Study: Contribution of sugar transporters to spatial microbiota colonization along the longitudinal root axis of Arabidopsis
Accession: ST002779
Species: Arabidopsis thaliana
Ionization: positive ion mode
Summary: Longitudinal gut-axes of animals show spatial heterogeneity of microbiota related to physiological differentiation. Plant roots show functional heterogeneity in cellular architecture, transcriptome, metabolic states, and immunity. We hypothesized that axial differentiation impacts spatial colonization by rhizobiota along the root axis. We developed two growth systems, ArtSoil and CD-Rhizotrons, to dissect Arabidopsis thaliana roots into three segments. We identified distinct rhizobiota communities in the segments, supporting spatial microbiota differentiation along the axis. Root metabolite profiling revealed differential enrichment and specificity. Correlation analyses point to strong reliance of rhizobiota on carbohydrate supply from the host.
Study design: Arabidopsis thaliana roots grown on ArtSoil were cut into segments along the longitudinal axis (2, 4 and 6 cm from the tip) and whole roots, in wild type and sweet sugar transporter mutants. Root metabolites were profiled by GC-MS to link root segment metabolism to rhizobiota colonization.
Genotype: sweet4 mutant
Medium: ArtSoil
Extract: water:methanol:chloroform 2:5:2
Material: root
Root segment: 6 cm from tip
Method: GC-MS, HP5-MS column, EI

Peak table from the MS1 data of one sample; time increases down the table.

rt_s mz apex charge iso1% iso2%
522 238.1 2.9e3 - - -
523 286.1 4.0e3 1 26 10
523 144.0 3.2e3 - - -
523 146.1 7.8e3 - - -
524 85.1 9.2e3 - - -
524 71.1 1.1e4 - - -
524 173.0 7.3e3 1 15 -
524 113.1 3.7e3 - - -
524 101.0 3.6e3 - - -
524 129.0 3.3e3 - - -
524 99.1 2.9e3 - - -
525 163.0 3.9e3 1 15 -
525 181.0 1.1e4 1 11 6
525 155.0 8.8e3 - - -
525 136.9 3.5e3 1 10 20
526 171.0 3.6e3 - - -
526 164.9 1.9e3 - - -
527 83.0 2.5e3 - - -
527 211.1 6.4e3 1 17 -
527 68.0 3.1e3 - - -
527 280.1 1.8e3 - - -
527 265.0 2.2e3 1 19 -
527 112.1 2.1e3 - - -
527 71.1 1.1e4 - - -
527 113.1 2.9e3 - - -
528 183.0 1.3e4 - - -
528 341.0 2.4e3 1 31 -
529 175.1 3.1e3 - - -
529 231.0 4.1e3 - - -
530 106.0 1.1e4 - - -
532 129.0 2.4e3 - - -
532 80.4 2.5e3 - - -
532 146.1 1.1e4 - - -
532 132.0 7.4e3 - - -
532 114.0 3.0e3 - - -
532 87.0 2.4e3 - - -
532 260.1 2.3e3 1 25 -
532 248.0 2.2e3 1 23 -
532 86.0 2.9e3 - - -
532 101.0 2.5e3 - - -
532 170.0 2.5e3 - - -
533 155.1 1.9e3 - - -
533 98.0 2.2e3 - - -
533 68.0 2.1e3 - - -
534 115.1 1.6e4 - - -
534 116.1 4.7e3 - - -
534 128.0 2.2e3 - - -
534 232.1 1.4e4 1 23 11
534 216.1 8.7e3 - - -
534 100.0 7.1e3 - - -
534 108.5 2.7e3 - - -
534 217.0 2.6e3 - - -
534 157.0 2.0e3 - - -
536 156.1 3.6e3 - - -
536 71.1 8.1e3 - - -
536 85.1 8.9e3 - - -
536 84.1 3.5e3 - - -
536 99.0 2.6e3 - - -
536 155.1 2.2e3 - - -
537 141.1 1.8e3 - - -
540 117.0 6.8e3 - - -
540 112.0 3.5e3 - - -
540 162.0 2.1e3 - - -
540 256.0 2.1e3 1 23 -
541 217.0 2.1e3 - - -
541 86.0 9.8e3 - - -
541 100.0 5.8e3 - - -
541 101.0 2.1e3 - - -
541 276.1 6.7e3 1 30 -
541 250.1 2.6e3 1 24 -
542 133.0 1.0e4 - - -
542 249.1 7.2e3 - - -
542 143.0 2.0e3 - - -
542 129.0 8.1e3 - - -
542 116.0 5.4e3 - - -
542 61.0 2.6e3 - - -
542 172.0 1.3e4 - - -
542 173.0 8.1e3 - - -
542 218.1 4.1e3 - - -
542 113.0 2.6e3 - - -
542 262.0 2.6e3 1 27 -
542 145.0 2.1e3 - - -
543 183.0 4.2e3 - - -
543 156.1 3.3e3 - - -
545 98.0 2.2e3 - - -
546 325.0 8.9e3 1 29 26
546 207.0 3.4e3 - - -
546 116.1 3.1e3 - - -
548 70.1 4.2e3 - - -
548 169.1 1.9e3 1 22 -
548 85.1 1.4e4 - - -
548 113.1 6.2e3 1 15 -
548 84.1 4.4e3 - - -
548 99.1 3.8e3 - - -
548 83.1 3.1e3 - - -
548 155.1 2.9e3 - - -
548 185.0 1.9e3 - - -
549 203.1 2.3e3 - - -
549 254.0 2.6e3 1 25 12
549 180.0 2.7e3 1 22 11
